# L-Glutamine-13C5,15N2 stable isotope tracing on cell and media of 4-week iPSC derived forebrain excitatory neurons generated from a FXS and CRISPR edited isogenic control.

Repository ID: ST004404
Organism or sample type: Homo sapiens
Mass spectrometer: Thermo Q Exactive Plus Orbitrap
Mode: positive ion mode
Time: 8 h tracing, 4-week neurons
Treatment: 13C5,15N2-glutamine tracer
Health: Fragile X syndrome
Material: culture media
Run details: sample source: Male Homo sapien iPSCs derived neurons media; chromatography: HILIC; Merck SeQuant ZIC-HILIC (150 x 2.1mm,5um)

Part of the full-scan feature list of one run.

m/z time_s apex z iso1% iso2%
163.112 146 1.8e6 1 17 -
526.222 146 1.2e6 1 38 -
307.115 148 1.7e6 1 13 -
285.133 148 1.6e6 - - -
165.076 148 1.2e6 - - -
195.123 149 6.0e6 1 9 -
400.102 151 9.6e6 1 14 2
222.116 151 4.4e6 1 11 -
116.071 151 2.4e6 - - -
330.191 152 2.0e6 1 17 -
360.362 155 4.0e6 - - -
114.092 158 6.7e6 1 7 -
72.081 159 1.3e6 - - -
160.076 162 1.2e6 1 10 -
361.366 162 1.2e6 1 12 -
332.331 167 1.2e7 1 24 3
88.076 167 4.3e6 - - -
242.284 167 1.6e6 - - -
138.092 167 1.0e6 1 9 -
178.123 169 2.2e6 - - -
171.149 171 3.0e6 - - -
151.097 171 2.5e6 - - -
206.139 174 1.1e7 1 9 1
79.022 178 5.4e6 - - -
79.022 183 2.5e7 - - -
167.093 185 1.6e6 - - -
171.149 190 3.0e6 - - -
79.022 191 2.5e7 1 2 5
123.056 191 2.2e7 1 7 -
86.097 191 5.7e6 1 6 -
202.180 194 5.1e6 1 12 -
167.093 195 4.6e6 1 7 -
72.081 195 1.3e6 - - -
72.081 203 1.4e6 - - -
246.170 204 4.7e6 1 13 -
104.107 204 4.4e6 - - -
116.071 204 2.1e6 - - -
171.149 206 3.1e6 - - -
130.086 206 1.1e6 1 7 -
116.071 214 2.1e6 - - -
121.040 214 1.8e6 1 7 -
139.050 214 1.2e6 1 8 -
150.055 216 1.6e6 - - -
271.075 222 3.4e6 1 12 5
116.071 222 2.2e6 - - -
130.159 223 1.7e6 - - -
88.076 226 4.0e6 - - -
168.066 227 9.0e6 1 9 -
150.055 227 8.7e6 1 1 -
171.149 227 3.8e6 - - -
72.081 229 1.4e6 - - -
86.097 230 3.2e6 - - -
232.154 232 6.9e6 - - -
116.071 236 2.0e6 - - -
171.149 237 3.4e6 - - -
88.076 242 3.8e6 - - -
150.113 243 3.9e6 - - -
116.071 246 2.2e6 - - -
268.104 247 2.3e6 1 11 -
130.159 247 1.7e6 - - -
72.081 249 1.5e6 - - -
134.027 255 1.0e6 - - -
220.118 259 9.9e7 1 9 1
305.124 259 6.6e6 - - -
116.071 259 2.0e6 - - -
134.118 263 1.1e6 1 7 -
136.062 265 2.4e6 1 8 -
184.097 266 1.4e6 1 10 -
242.100 268 1.1e7 - - -
202.108 268 3.9e6 - - -
72.081 268 1.4e6 - - -
210.134 269 1.1e6 1 9 -
114.067 275 3.2e6 1 5 -
116.071 275 2.2e6 - - -
130.159 275 1.8e6 - - -
131.118 278 1.1e6 - - -
218.139 279 1.0e7 1 12 2
113.108 279 1.8e6 - - -
111.092 279 1.1e6 - - -
166.086 280 3.9e7 - - -
120.081 280 3.1e7 1 3 -
72.081 280 1.6e6 - - -
98.072 280 1.2e6 1 5 -
97.076 280 1.1e6 - - -
116.071 282 2.3e6 - - -
234.077 282 1.6e6 1 8 5
105.066 285 1.9e6 - - -
345.087 286 3.8e6 1 24 3
166.086 288 9.5e7 1 10 -
120.081 288 7.5e7 1 9 -
222.116 288 5.4e6 1 10 6
172.106 288 5.0e6 1 3 -
103.055 288 4.5e6 1 8 -
126.101 288 3.7e6 - - -
171.113 288 3.5e6 - - -
171.149 288 3.2e6 - - -
144.081 288 2.5e6 1 12 -
118.065 288 2.2e6 1 10 8
130.159 288 1.8e6 - - -
86.061 288 1.2e6 - - -
213.099 288 1.1e6 - - -
190.086 288 1.1e6 1 8 -
113.108 289 2.1e6 - - -
111.092 292 1.1e6 - - -
88.076 293 5.3e6 - - -
73.077 293 1.1e6 - - -
104.071 293 1.1e6 - - -
330.060 295 2.7e7 1 10 -
74.097 295 5.6e6 - - -
294.155 295 2.0e6 1 15 -
131.118 295 1.2e6 - - -
171.149 296 3.0e6 - - -
88.076 298 6.7e6 1 5 -
139.098 298 3.1e6 1 7 -
116.071 298 2.6e6 - - -
137.046 298 2.0e6 1 7 -
112.051 301 5.4e6 1 4 3
104.107 301 3.2e6 - - -
86.097 302 4.7e6 - - -
72.081 306 2.4e6 - - -
132.102 309 4.8e7 1 7 1
124.087 309 1.6e6 - - -
139.119 309 1.5e6 - - -
568.159 311 1.5e6 1 24 -
200.176 312 2.0e6 1 12 -
72.081 312 1.8e6 - - -
132.102 313 5.1e7 1 6 -
74.097 313 5.4e6 - - -
139.119 313 1.7e6 - - -
86.097 315 2.0e7 - - -
110.072 315 5.7e6 - - -
104.107 315 4.3e6 - - -
133.105 315 3.3e6 1 4 -
239.118 315 1.4e6 - - -
97.076 315 1.3e6 - - -
124.087 316 2.0e6 - - -
110.072 318 6.7e6 - - -
531.124 318 1.4e6 - - -
198.084 318 1.4e6 - - -
152.082 318 1.3e6 1 13 -
200.094 319 2.4e6 - - -
199.084 319 1.1e6 - - -
198.087 323 9.4e7 1 9 -
156.077 323 2.2e6 - - -
74.097 325 6.1e6 - - -
436.186 325 3.8e6 1 19 -
460.215 325 1.1e6 1 27 -
180.077 326 1.3e6 - - -
204.123 328 3.5e7 1 11 2
118.086 328 4.0e6 - - -
239.083 328 2.1e6 - - -
239.126 328 1.5e6 - - -
239.146 328 1.1e6 - - -
954.403 328 1.0e6 - - -
86.097 329 2.3e7 1 8 -
239.122 329 2.6e6 - - -
99.091 330 1.1e6 - - -
106.087 330 1.1e6 - - -
152.037 330 1.0e6 - - -
239.106 332 1.4e9 1 8 4
477.205 332 2.4e8 1 18 8
715.303 332 1.1e7 1 29 17
240.104 332 7.1e6 - - -
953.402 332 2.0e6 - - -
133.099 332 1.6e6 - - -
87.094 332 1.2e6 - - -
86.097 335 2.8e7 1 7 -
370.200 335 9.5e6 1 17 -
239.131 335 2.2e6 - - -
450.193 335 1.5e6 1 24 -
284.164 336 1.3e7 1 11 -
118.086 336 7.5e6 1 6 -
88.076 336 3.7e6 - - -
238.988 336 1.3e6 - - -
72.081 337 1.3e6 - - -
150.058 339 1.3e7 1 7 -
130.159 339 6.1e6 1 13 -
133.032 339 4.4e6 - - -
86.097 340 2.1e7 - - -
239.132 340 1.2e6 - - -
239.083 340 1.2e6 - - -
131.118 342 3.6e6 - - -
147.113 342 2.2e6 - - -
975.383 342 1.2e6 1 45 32
150.058 343 1.5e7 1 6 5
737.285 343 5.4e6 1 31 17
388.157 343 1.9e6 - - -
104.053 343 1.5e6 - - -
130.159 345 7.5e6 1 11 -
188.071 345 6.6e6 1 13 -
156.072 345 2.0e6 - - -
515.161 345 1.2e6 1 22 19
499.187 346 8.3e6 1 16 7
205.097 346 5.4e6 1 11 -
443.196 346 1.9e6 1 24 -
74.097 347 5.7e6 - - -
261.088 349 1.2e7 1 8 5
277.062 349 4.9e6 1 8 9
111.092 350 1.3e6 - - -
139.050 352 5.7e6 1 7 -
104.107 353 2.1e6 - - -
127.087 354 1.8e6 - - -
88.076 357 4.5e6 - - -
98.072 360 1.7e6 1 5 -
74.097 365 6.0e6 - - -
128.954 366 1.0e6 - - -
97.076 369 1.9e6 - - -
72.081 370 4.9e6 - - -
100.113 375 1.3e6 - - -
127.050 376 8.8e6 1 6 -
116.071 376 1.9e6 - - -
122.072 377 1.7e6 1 8 -
81.045 377 1.6e6 1 7 -
83.061 377 1.3e6 - - -
189.123 379 7.9e6 1 8 1
171.113 379 2.8e6 - - -
104.071 380 1.4e6 - - -
118.087 382 5.0e7 1 6 -
72.081 382 2.3e7 1 5 -
123.103 382 1.5e6 - - -
100.113 382 1.3e6 1 9 -
117.074 386 1.4e6 - - -
121.088 387 4.6e6 - - -
88.076 392 4.8e6 - - -
104.107 392 1.6e6 - - -
293.171 393 1.4e6 1 15 -
74.079 393 1.1e6 - - -
130.159 395 2.2e6 - - -
136.076 396 5.2e6 - - -
117.068 396 2.5e6 - - -
122.085 396 1.5e6 - - -
112.087 396 1.1e6 - - -
116.071 397 1.1e8 1 0 1
121.088 397 1.5e7 - - -
117.074 397 7.4e6 1 12 23
70.066 397 5.3e6 1 10 -
111.092 397 1.8e6 - - -
73.077 397 1.3e6 - - -
74.079 397 1.3e6 - - -
74.097 399 7.6e6 - - -
234.077 400 4.7e6 1 7 4
158.093 400 1.6e6 1 7 -
136.076 402 7.6e6 1 10 -
165.055 402 6.7e6 1 10 -
123.044 402 2.9e6 1 7 -
250.051 402 2.3e6 - - -
130.159 402 2.2e6 - - -
226.045 402 1.8e6 1 12 -
119.049 402 1.7e6 1 9 -
104.107 402 1.4e6 - - -
147.044 402 1.4e6 1 11 -
182.081 403 2.7e7 1 10 1
90.092 403 2.6e6 1 4 -
188.101 403 1.3e6 - - -
88.076 410 5.0e6 - - -
118.123 412 2.9e6 1 8 -
104.071 413 1.8e6 - - -
146.118 418 4.4e7 1 0 6
122.081 418 1.8e7 1 5 -
74.097 418 8.1e6 - - -
87.045 418 4.0e6 1 4 7
147.121 418 3.4e6 - - -
130.159 418 2.1e6 - - -
104.107 418 2.1e6 - - -
111.092 418 1.8e6 - - -
118.087 418 1.4e6 - - -
100.113 418 1.2e6 - - -
162.113 419 9.4e7 1 7 1
171.149 419 3.3e6 - - -
104.071 419 2.3e6 1 6 -
128.954 419 1.3e6 - - -
146.165 420 1.1e6 - - -
130.159 423 2.2e6 - - -
198.089 428 2.0e6 1 7 -
104.107 428 1.8e6 - - -
118.087 429 1.4e6 - - -
188.035 430 2.5e6 1 8 5
166.053 433 2.2e7 1 6 4
149.027 433 2.5e6 1 6 6
255.101 436 6.3e6 1 8 5
259.092 436 1.8e6 1 10 -
247.058 436 1.5e6 1 7 -
205.068 436 1.1e6 1 5 -
168.077 440 1.4e6 1 8 -
158.154 442 1.2e6 1 12 -
713.067 449 3.1e6 1 8 81
711.070 449 2.5e6 1 9 -
338.050 449 1.9e6 - - -
340.047 449 1.6e6 - - -
446.054 449 1.5e6 - - -
717.061 449 1.4e6 1 6 40
709.073 449 1.3e6 1 8 -
444.057 449 1.2e6 - - -
499.057 449 1.1e6 1 6 79
120.066 452 1.4e6 - - -
282.118 453 5.0e6 1 11 1
274.092 453 1.8e6 1 10 -
292.103 453 1.1e6 1 9 -
212.095 455 3.1e7 1 8 5
310.113 455 2.2e6 1 7 -
222.116 456 6.2e6 1 11 5
116.071 456 2.5e6 - - -
111.092 456 1.9e6 - - -
102.055 458 9.0e6 - - -
203.053 458 2.9e6 1 7 -
205.068 458 1.6e6 - - -
332.095 458 1.4e6 - - -
74.061 459 1.1e7 1 5 -
234.077 459 8.4e6 1 8 4
391.101 459 4.3e6 1 12 -
171.113 459 3.0e6 1 10 -
244.098 459 3.0e6 1 9 -
104.107 459 2.0e6 - - -
250.051 459 1.3e6 1 9 -
90.055 459 1.2e6 - - -
74.097 461 7.2e6 - - -
233.036 461 1.9e6 1 8 -
120.066 462 8.0e7 1 4 -
102.055 462 1.6e7 1 4 -
74.061 462 1.5e7 1 4 -
217.062 462 9.9e6 1 6 5
195.080 462 3.5e6 - - -
133.074 462 2.7e6 - - -
316.140 463 2.9e6 1 8 -
132.070 465 3.4e6 - - -
104.107 468 1.0e7 - - -
132.066 468 2.8e6 - - -
133.074 469 1.3e7 1 4 -
114.066 469 9.3e6 1 5 -
184.073 469 1.4e6 - - -
132.077 471 1.1e9 1 4 -
90.055 471 2.1e7 1 3 -
537.195 471 3.7e6 1 17 -
263.146 471 3.0e6 - - -
260.114 471 2.9e6 - - -
389.179 471 2.7e6 1 12 -
154.059 471 2.3e6 - - -
258.124 471 2.0e6 - - -
136.048 471 1.8e6 - - -
258.121 471 1.6e6 - - -
526.197 471 1.5e6 2 58 -
515.213 471 1.5e6 - - -
446.159 471 1.3e6 1 21 -
280.092 472 4.3e7 1 9 2
132.091 473 1.2e6 - - -
269.094 473 1.1e6 - - -
397.646 473 1.1e6 - - -
258.110 475 2.7e8 1 9 -
133.080 475 3.7e7 - - -
104.107 475 1.8e7 1 7 -
106.087 475 1.0e7 - - -
133.074 475 9.9e6 - - -
114.066 475 9.3e6 - - -
136.077 475 6.7e6 - - -
296.066 475 5.1e6 1 8 11
86.097 475 1.4e6 - - -
132.027 475 1.2e6 - - -
221.019 475 1.2e6 - - -
130.050 476 4.4e6 - - -
131.118 476 2.2e6 - - -
153.090 478 5.6e6 - - -
152.093 478 2.9e6 - - -
84.045 478 2.5e6 - - -
348.070 478 2.0e6 - - -
89.055 479 5.2e7 - - -
156.077 480 1.8e7 1 7 -
176.069 480 1.1e7 - - -
135.067 480 9.5e6 - - -
131.047 480 7.7e6 - - -
133.060 480 4.3e6 1 11 -
88.058 480 2.7e6 - - -
153.090 482 2.6e7 1 6 4
110.072 482 4.5e6 - - -
132.050 482 1.8e6 - - -
131.053 483 5.9e6 - - -
158.059 483 1.5e6 - - -
84.045 485 9.2e6 - - -
136.058 485 2.7e6 - - -
110.027 485 1.8e6 - - -
74.097 486 8.6e6 - - -
150.087 486 3.9e6 1 10 54
85.042 486 2.8e6 - - -
86.052 486 2.0e6 - - -
172.073 486 1.2e6 - - -
154.087 488 4.7e8 1 0 1
136.064 488 4.0e8 1 0 1
89.055 488 1.0e8 - - -
130.050 488 4.2e7 1 13 7
177.090 488 3.6e7 1 2 1
153.090 488 3.0e7 1 4 3
148.073 488 2.8e7 1 16 9
147.076 488 2.7e7 1 16 27
135.067 488 1.8e7 1 4 3
131.047 488 1.6e7 - - -
664.116 488 1.1e7 1 26 6
152.093 488 8.1e6 - - -
133.060 488 6.7e6 1 11 -
146.092 488 6.5e6 1 7 -
88.052 488 2.0e6 - - -
107.066 488 1.8e6 - - -
